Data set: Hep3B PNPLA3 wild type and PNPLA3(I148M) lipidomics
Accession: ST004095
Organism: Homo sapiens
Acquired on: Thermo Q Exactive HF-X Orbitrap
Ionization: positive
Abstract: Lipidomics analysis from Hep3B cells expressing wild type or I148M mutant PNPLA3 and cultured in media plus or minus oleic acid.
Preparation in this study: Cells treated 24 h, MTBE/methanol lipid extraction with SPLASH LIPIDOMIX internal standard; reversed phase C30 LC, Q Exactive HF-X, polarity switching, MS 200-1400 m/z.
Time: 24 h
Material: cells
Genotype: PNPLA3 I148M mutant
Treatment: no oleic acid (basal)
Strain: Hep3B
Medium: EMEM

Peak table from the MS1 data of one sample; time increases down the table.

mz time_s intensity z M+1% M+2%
504.295 67 5.2e5 - - -
488.299 68 5.9e6 1 34 7
365.316 68 1.3e6 - - -
299.183 68 8.3e5 - - -
214.472 68 7.5e5 - - -
873.451 68 6.5e5 1 72 -
846.441 69 3.1e6 1 67 -
867.371 69 1.4e6 1 57 31
415.244 69 1.3e6 - - -
397.201 69 1.1e6 - - -
415.185 69 1.0e6 - - -
214.469 69 7.7e5 - - -
294.227 69 7.6e5 - - -
338.196 69 6.1e5 - - -
263.128 69 5.8e5 - - -
499.280 69 5.5e5 - - -
446.253 70 3.4e6 1 32 -
544.363 70 2.6e6 1 36 -
455.165 70 1.5e6 - - -
463.278 70 1.0e6 - - -
515.319 70 1.0e6 - - -
751.308 70 8.6e5 1 56 -
476.245 70 8.1e5 - - -
483.249 70 6.5e5 - - -
639.400 70 5.4e5 1 59 -
230.190 71 1.3e6 - - -
315.122 71 1.1e6 - - -
332.149 72 2.9e6 1 20 -
360.180 72 2.6e6 1 22 -
331.249 72 1.6e6 - - -
275.277 72 7.8e5 - - -
313.321 73 4.9e6 1 21 -
353.078 73 7.3e5 - - -
288.290 74 2.5e6 1 18 -
343.295 74 2.3e6 1 21 -
240.232 74 1.0e6 - - -
272.258 77 8.1e5 1 18 -
467.384 77 7.6e5 - - -
214.253 78 5.8e5 1 17 -
260.201 78 5.4e5 1 20 -
306.264 84 3.3e6 1 18 -
785.651 84 7.2e5 1 50 -
230.248 84 5.5e5 1 19 -
233.111 85 7.7e5 1 13 -
388.212 89 5.7e6 1 24 3
360.180 89 4.7e6 1 21 3
343.154 89 3.2e6 1 22 3
387.191 89 1.1e6 1 23 -
416.206 89 5.6e5 1 28 -
354.300 89 5.4e5 1 21 -
288.253 90 2.9e6 1 18 -
381.110 90 1.2e6 1 23 7
430.348 90 5.2e5 2 54 -
258.222 90 9.3e5 1 19 -
232.112 92 1.3e6 1 19 -
310.180 92 1.2e6 1 23 -
298.274 92 8.8e5 1 17 -
280.263 92 7.5e5 1 17 -
291.232 93 9.6e5 1 22 -
267.172 94 2.5e6 1 13 -
298.347 94 1.0e6 1 23 -
385.274 96 6.9e5 1 26 -
371.327 97 6.5e5 1 20 -
279.159 98 4.9e6 1 17 -
324.217 98 1.9e6 1 20 -
342.168 98 8.2e5 1 24 -
317.115 98 7.5e5 1 20 -
378.321 98 5.8e5 1 23 -
301.141 100 3.5e6 1 17 -
316.321 100 6.4e5 1 23 -
579.293 100 5.4e5 1 34 -
323.196 101 5.0e5 1 25 -
393.329 102 5.0e5 2 59 -
468.309 104 2.7e6 1 25 4
732.547 107 6.4e5 1 39 11
316.285 107 6.1e5 1 20 -
568.340 107 5.1e5 1 37 -
468.390 107 9.0e5 1 31 7
512.416 108 1.4e6 1 28 6
688.520 108 8.4e5 1 41 -
592.373 108 5.1e5 1 28 -
494.324 112 3.9e6 1 26 5
544.340 112 1.2e6 1 32 8
332.331 114 2.8e6 1 22 -
425.214 114 1.6e6 1 22 5
403.233 114 1.5e6 1 20 5
448.290 114 8.4e5 1 25 -
502.293 114 8.0e5 1 25 -
520.340 115 8.6e5 1 30 6
293.247 123 7.3e5 1 24 -
482.324 125 2.0e6 1 25 6
316.285 125 1.0e6 1 20 -
746.562 125 8.7e5 - - -
790.589 126 6.1e5 1 44 -
326.378 127 2.8e6 1 23 3
562.320 129 5.0e5 1 38 11
330.337 130 1.1e6 1 18 -
545.293 130 5.0e5 1 31 -
339.289 132 6.7e5 1 24 -
315.229 132 5.0e5 1 24 -
